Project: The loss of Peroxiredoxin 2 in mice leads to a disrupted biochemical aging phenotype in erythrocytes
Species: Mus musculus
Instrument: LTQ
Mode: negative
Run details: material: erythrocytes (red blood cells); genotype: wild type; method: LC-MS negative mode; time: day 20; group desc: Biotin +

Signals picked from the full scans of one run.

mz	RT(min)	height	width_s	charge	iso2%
661.9	1.32	9.1e5	1	1	6
107.0	1.35	1.5e5	129	-	-
218.1	1.39	3.0e4	2	1	-
133.2	1.41	8.7e5	2	1	-
178.9	1.41	5.0e4	2	1	-
194.8	1.41	2.6e4	2	1	-
224.1	1.44	2.1e4	2	1	7
138.1	1.52	6.1e4	1	1	-
122.4	1.77	2.0e4	10	-	-
435.1	1.79	5.5e4	2	1	8
193.1	1.84	1.7e4	2	-	-
240.1	1.89	3.9e4	2	1	-
435.0	1.89	3.1e4	2	1	11
172.1	1.90	5.7e5	2	1	1
171.2	1.90	4.3e4	3	-	-
217.9	1.90	2.5e4	2	1	-
208.2	2.14	2.0e6	2	1	1
417.1	2.14	2.4e5	2	1	5
253.9	2.14	1.3e5	1	-	-
416.3	2.14	8.6e4	3	-	-
625.8	2.14	6.8e4	3	1	-
624.9	2.14	2.9e4	1	-	-
253.2	2.14	2.5e4	2	-	-
207.3	2.16	1.2e5	2	-	-
359.1	2.20	2.4e4	2	1	4
122.4	2.35	2.1e4	4	-	-
122.9	2.65	7.6e4	33	-	-
145.0	2.76	3.0e4	43	-	-
213.0	2.86	6.0e4	2	-	-
274.8	2.86	4.4e4	2	1	-
198.1	2.90	2.7e6	2	1	-
200.1	2.90	8.4e5	2	1	1
396.8	2.90	1.8e5	2	1	-
398.8	2.90	1.0e5	2	1	17
243.8	2.90	8.9e4	2	1	-
245.8	2.90	2.7e4	2	1	-
259.7	2.91	5.9e4	2	1	-
261.7	2.91	1.9e4	2	1	-
234.0	2.91	1.9e4	2	1	-
419.1	2.91	1.7e4	3	1	-
226.1	3.08	2.3e4	2	-	-
106.5	3.10	2.3e4	5	-	-
484.7	3.13	2.2e4	2	-	-
242.0	3.14	4.4e5	2	1	-
244.0	3.14	4.1e5	2	1	1
486.7	3.14	4.2e4	2	-	-
488.7	3.14	2.2e4	2	1	-
106.5	3.38	2.7e4	8	-	-
143.1	3.66	3.9e4	3	-	-
281.2	3.81	3.9e4	2	1	-
106.5	3.83	2.3e4	3	-	-
150.1	3.94	1.9e4	4	-	-
158.3	4.05	3.7e6	3	1	1
157.4	4.05	6.3e5	2	-	-
204.1	4.05	4.6e4	3	1	7
156.4	4.05	5.5e4	3	-	-
106.5	4.07	2.9e4	5	-	-
143.2	4.10	7.2e4	3	1	-
106.4	4.25	2.6e4	17	-	-
253.1	4.26	2.0e4	2	-	-
512.2	4.37	1.9e4	2	1	13
229.0	4.38	2.4e4	6	1	-
211.1	4.55	2.9e4	3	1	-
157.2	4.60	1.1e5	3	-	-
293.1	4.65	1.8e5	2	1	5
243.2	4.68	3.5e5	2	1	2
305.1	4.73	4.7e4	2	1	4
145.0	4.77	4.9e4	128	-	-
424.8	4.80	7.2e4	2	1	-
362.9	4.80	3.5e4	2	1	-
311.1	4.81	3.2e4	1	1	-
313.2	4.85	4.2e4	2	1	-
106.4	4.89	3.4e4	23	-	-
189.4	4.92	1.1e6	3	-	-
190.3	4.93	7.1e6	2	1	1
188.5	4.93	2.2e5	2	-	-
236.1	4.93	9.5e4	2	1	-
381.2	4.93	3.6e4	2	1	-
235.3	4.93	2.7e4	2	-	-
187.3	4.93	2.5e4	2	-	-
380.3	4.93	1.9e4	2	-	-
257.3	4.93	1.9e4	2	-	-
171.2	4.95	6.5e4	3	-	-
311.1	4.96	1.8e4	2	-	-
645.0	5.00	2.7e4	2	1	-
339.2	5.01	2.5e4	2	-	-
474.7	5.02	8.5e4	2	1	-
412.8	5.02	4.1e4	2	1	-
277.1	5.02	3.5e4	3	-	-
257.2	5.04	2.5e4	3	1	-
407.4	5.06	1.7e4	1	1	-
211.1	5.06	2.6e4	2	-	-
447.3	5.06	1.9e4	2	-	-
279.2	5.07	7.7e4	2	1	-
271.2	5.07	6.3e4	2	1	-
292.0	5.07	1.7e4	2	-	-
339.2	5.09	7.6e4	2	1	-
106.3	5.09	4.2e4	4	-	-
330.6	5.10	2.7e4	2	-	-
377.8	5.11	4.3e4	2	1	-
